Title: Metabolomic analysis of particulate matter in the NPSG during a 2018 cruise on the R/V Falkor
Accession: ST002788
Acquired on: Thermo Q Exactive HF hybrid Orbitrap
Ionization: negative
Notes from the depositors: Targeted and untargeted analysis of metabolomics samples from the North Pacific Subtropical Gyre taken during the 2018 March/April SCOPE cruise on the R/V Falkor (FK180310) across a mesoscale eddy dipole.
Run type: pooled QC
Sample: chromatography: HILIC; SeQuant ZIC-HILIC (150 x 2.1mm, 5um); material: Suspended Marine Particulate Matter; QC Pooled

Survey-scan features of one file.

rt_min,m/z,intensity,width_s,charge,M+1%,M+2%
18.96,60.974,1.6e5,16,-,-,-
18.96,158.008,1.4e5,12,-,-,-
18.96,174.974,8.8e4,14,-,-,-
18.98,135.944,3.6e5,11,-,-,-
18.98,105.935,1.2e5,15,-,-,-
18.98,184.938,8.7e4,6,-,-,-
18.99,108.039,1.8e5,9,-,-,-
18.99,227.438,1.6e5,19,-,-,-
18.99,174.067,9.6e4,7,-,-,-
18.99,149.035,9.1e4,10,-,-,-
18.99,72.992,8.7e4,10,-,-,-
18.99,151.062,8.5e4,5,-,-,-
19.01,60.957,2.7e5,47,-,-,-
19.01,179.057,1.0e5,10,-,-,-
19.01,128.034,8.4e4,14,-,-,-
19.02,61.010,1.6e5,13,-,-,-
19.02,198.956,1.3e5,10,-,-,-
19.04,147.067,3.4e5,10,-,-,-
19.04,133.040,2.4e5,15,-,-,-
19.04,119.061,1.1e5,11,-,-,-
19.04,129.018,9.6e4,9,-,-,-
19.04,166.054,8.2e4,11,-,-,-
19.05,165.078,1.1e5,9,-,-,-
19.05,72.008,1.1e5,12,-,-,-
19.05,95.979,8.6e4,15,-,-,-
19.05,222.930,8.3e4,5,-,-,-
19.08,117.019,1.2e5,4,-,-,-
19.10,61.002,5.6e5,4,-,-,-
19.12,135.055,1.7e5,51,-,-,-
19.12,151.051,1.7e5,14,-,-,-
19.12,103.039,1.5e5,30,-,-,-
19.13,160.979,1.3e5,53,-,-,-
19.13,117.003,1.2e5,8,-,-,-
19.13,214.933,1.0e5,6,-,-,-
19.13,256.237,8.8e4,9,-,-,-
19.16,60.967,5.3e5,7,-,-,-
19.16,61.017,4.7e5,6,-,-,-
19.16,90.009,4.1e5,7,-,-,-
19.16,137.940,2.3e5,38,-,-,-
19.16,107.037,1.1e5,3,-,-,-
